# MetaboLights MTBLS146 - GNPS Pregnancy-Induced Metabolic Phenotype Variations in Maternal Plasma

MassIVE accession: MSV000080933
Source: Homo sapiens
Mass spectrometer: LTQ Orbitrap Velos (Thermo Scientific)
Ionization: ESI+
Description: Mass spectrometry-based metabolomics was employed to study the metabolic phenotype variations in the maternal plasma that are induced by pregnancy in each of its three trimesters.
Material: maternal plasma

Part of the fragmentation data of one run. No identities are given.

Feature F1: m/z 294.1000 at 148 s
|m/z (Th)|relative abundance|
|:---|:---|
|132.043|18|
|133.069|10|
|134.102|1|
|160.070|100|
|161.053|82|
|247.113|6|
|248.121|12|

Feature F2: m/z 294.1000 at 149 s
|m/z (Th)|relative abundance|
|:---|:---|
|132.091|18|
|133.099|10|
|160.077|100|
|161.078|77|
|247.122|5|
|248.162|12|

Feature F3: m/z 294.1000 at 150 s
|m/z (Th)|relative abundance|
|:---|:---|
|132.056|18|
|133.080|11|
|160.076|100|
|161.063|80|
|247.125|7|
|248.191|13|

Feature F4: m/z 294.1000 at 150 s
|m/z (Th)|relative abundance|
|:---|:---|
|132.062|18|
|133.087|8|
|160.100|100|
|161.028|76|
|247.102|6|
|248.125|13|

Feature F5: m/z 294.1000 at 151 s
|m/z (Th)|relative abundance|
|:---|:---|
|132.094|17|
|133.112|10|
|160.111|100|
|161.078|77|
|247.134|7|
|248.115|11|

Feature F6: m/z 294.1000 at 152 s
|m/z (Th)|relative abundance|
|:---|:---|
|132.060|17|
|133.061|8|
|160.057|100|
|161.043|69|
|247.077|6|
|248.130|10|

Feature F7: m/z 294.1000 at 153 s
|m/z (Th)|relative abundance|
|:---|:---|
|132.090|18|
|133.090|7|
|160.076|100|
|161.069|53|
|247.145|7|
|248.115|9|

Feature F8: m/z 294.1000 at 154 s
|m/z (Th)|relative abundance|
|:---|:---|
|132.081|19|
|133.089|10|
|160.074|100|
|161.054|81|
|247.087|5|
|248.116|12|

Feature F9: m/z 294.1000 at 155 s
|m/z (Th)|relative abundance|
|:---|:---|
|132.071|19|
|133.067|10|
|160.061|100|
|161.050|76|
|247.126|7|
|248.105|11|

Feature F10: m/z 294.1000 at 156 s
|m/z (Th)|relative abundance|
|:---|:---|
|132.073|21|
|133.065|9|
|160.067|100|
|161.039|68|
|247.130|7|
|248.091|10|

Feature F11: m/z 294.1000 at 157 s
|m/z (Th)|relative abundance|
|:---|:---|
|132.062|17|
|133.106|10|
|160.060|100|
|161.030|65|
|247.115|7|
|248.138|11|

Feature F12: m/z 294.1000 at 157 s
|m/z (Th)|relative abundance|
|:---|:---|
|132.091|17|
|133.093|10|
|160.087|100|
|161.061|69|
|247.157|5|
|248.142|10|

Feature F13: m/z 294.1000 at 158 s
|m/z (Th)|relative abundance|
|:---|:---|
|132.082|18|
|133.084|9|
|160.068|100|
|161.065|64|
|247.173|6|
|248.119|10|

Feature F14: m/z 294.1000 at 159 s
|m/z (Th)|relative abundance|
|:---|:---|
|132.085|18|
|133.089|11|
|160.068|100|
|161.063|79|
|247.156|5|
|248.148|12|

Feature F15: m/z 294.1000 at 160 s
|m/z (Th)|relative abundance|
|:---|:---|
|114.140|1|
|132.111|18|
|133.105|10|
|160.089|100|
|161.049|73|
|247.143|6|
|248.127|11|

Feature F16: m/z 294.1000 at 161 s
|m/z (Th)|relative abundance|
|:---|:---|
|132.145|20|
|133.124|11|
|160.128|100|
|161.112|76|
|247.214|7|
|248.208|10|

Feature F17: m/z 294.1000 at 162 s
|m/z (Th)|relative abundance|
|:---|:---|
|132.095|18|
|133.096|9|
|160.129|100|
|161.070|69|
|247.148|7|
|248.158|11|

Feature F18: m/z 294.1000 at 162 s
|m/z (Th)|relative abundance|
|:---|:---|
|132.099|20|
|133.114|10|
|160.081|100|
|161.080|80|
|247.160|5|
|248.150|11|

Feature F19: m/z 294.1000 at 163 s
|m/z (Th)|relative abundance|
|:---|:---|
|132.069|17|
|133.071|9|
|160.056|100|
|161.044|73|
|247.106|6|
|248.120|11|

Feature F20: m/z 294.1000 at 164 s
|m/z (Th)|relative abundance|
|:---|:---|
|132.092|19|
|133.101|9|
|160.043|100|
|161.056|81|
|247.114|6|
|248.135|12|

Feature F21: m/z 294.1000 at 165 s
|m/z (Th)|relative abundance|
|:---|:---|
|86.079|1|
|132.097|19|
|133.071|7|
|160.035|100|
|161.047|64|
|247.112|6|
|248.190|8|

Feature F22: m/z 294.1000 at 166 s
|m/z (Th)|relative abundance|
|:---|:---|
|132.088|18|
|133.077|9|
|160.065|100|
|161.066|76|
|247.139|6|
|248.123|12|

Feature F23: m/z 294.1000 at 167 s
|m/z (Th)|relative abundance|
|:---|:---|
|132.095|17|
|133.093|7|
|160.076|100|
|161.065|53|
|247.133|6|
|248.147|9|

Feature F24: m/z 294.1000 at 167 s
|m/z (Th)|relative abundance|
|:---|:---|
|132.101|18|
|133.084|10|
|160.089|100|
|161.036|80|
|247.133|6|
|248.160|13|

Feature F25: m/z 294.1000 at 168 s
|m/z (Th)|relative abundance|
|:---|:---|
|132.106|18|
|133.109|8|
|160.112|100|
|161.091|63|
|247.142|7|
|248.174|11|

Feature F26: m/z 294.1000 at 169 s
|m/z (Th)|relative abundance|
|:---|:---|
|132.096|18|
|133.077|7|
|160.088|100|
|161.059|57|
|247.138|8|
|248.132|8|

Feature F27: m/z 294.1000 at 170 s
|m/z (Th)|relative abundance|
|:---|:---|
|132.070|18|
|133.067|9|
|160.075|100|
|161.044|74|
|247.136|6|
|248.125|11|

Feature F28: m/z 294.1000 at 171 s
|m/z (Th)|relative abundance|
|:---|:---|
|132.098|18|
|133.100|9|
|160.109|100|
|161.080|62|
|247.129|7|
|248.150|9|

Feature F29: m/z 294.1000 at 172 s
|m/z (Th)|relative abundance|
|:---|:---|
|132.087|18|
|133.088|10|
|160.084|100|
|161.052|83|
|247.086|7|
|248.109|11|

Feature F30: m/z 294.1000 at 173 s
|m/z (Th)|relative abundance|
|:---|:---|
|132.060|18|
|133.054|7|
|160.022|100|
|161.010|59|
|247.116|6|
|248.137|9|

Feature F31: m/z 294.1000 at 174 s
|m/z (Th)|relative abundance|
|:---|:---|
|132.073|18|
|133.056|9|
|160.070|100|
|161.029|75|
|247.094|8|
|248.085|11|

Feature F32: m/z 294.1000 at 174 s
|m/z (Th)|relative abundance|
|:---|:---|
|132.121|20|
|133.122|10|
|160.118|100|
|161.062|70|
|247.140|6|
|248.159|11|

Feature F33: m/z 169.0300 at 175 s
|m/z (Th)|relative abundance|
|:---|:---|
|123.134|2|
|126.080|10|
|141.066|100|
|142.079|4|
|151.123|6|
|152.032|36|
|153.075|1|

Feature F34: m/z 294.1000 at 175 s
|m/z (Th)|relative abundance|
|:---|:---|
|132.047|18|
|133.075|10|
|134.061|1|
|160.092|100|
|161.046|77|
|247.156|6|
|248.106|12|

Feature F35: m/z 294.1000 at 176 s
|m/z (Th)|relative abundance|
|:---|:---|
|132.113|18|
|133.077|9|
|160.092|100|
|161.065|77|
|247.172|5|
|248.158|11|

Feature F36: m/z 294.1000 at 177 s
|m/z (Th)|relative abundance|
|:---|:---|
|132.065|17|
|133.120|8|
|160.064|100|
|161.055|73|
|247.102|6|
|248.117|10|

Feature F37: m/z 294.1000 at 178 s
|m/z (Th)|relative abundance|
|:---|:---|
|132.104|18|
|133.096|11|
|160.075|100|
|161.062|73|
|247.170|5|
|248.173|12|

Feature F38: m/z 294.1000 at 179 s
|m/z (Th)|relative abundance|
|:---|:---|
|132.064|17|
|133.079|10|
|160.075|100|
|161.062|73|
|247.131|7|
|248.093|12|

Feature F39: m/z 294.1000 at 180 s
|m/z (Th)|relative abundance|
|:---|:---|
|132.090|17|
|133.076|7|
|160.077|100|
|161.030|53|
|247.086|6|
|248.120|8|

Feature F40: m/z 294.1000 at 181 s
|m/z (Th)|relative abundance|
|:---|:---|
|132.110|19|
|133.074|9|
|160.064|100|
|161.047|70|
|247.172|6|
|248.147|12|
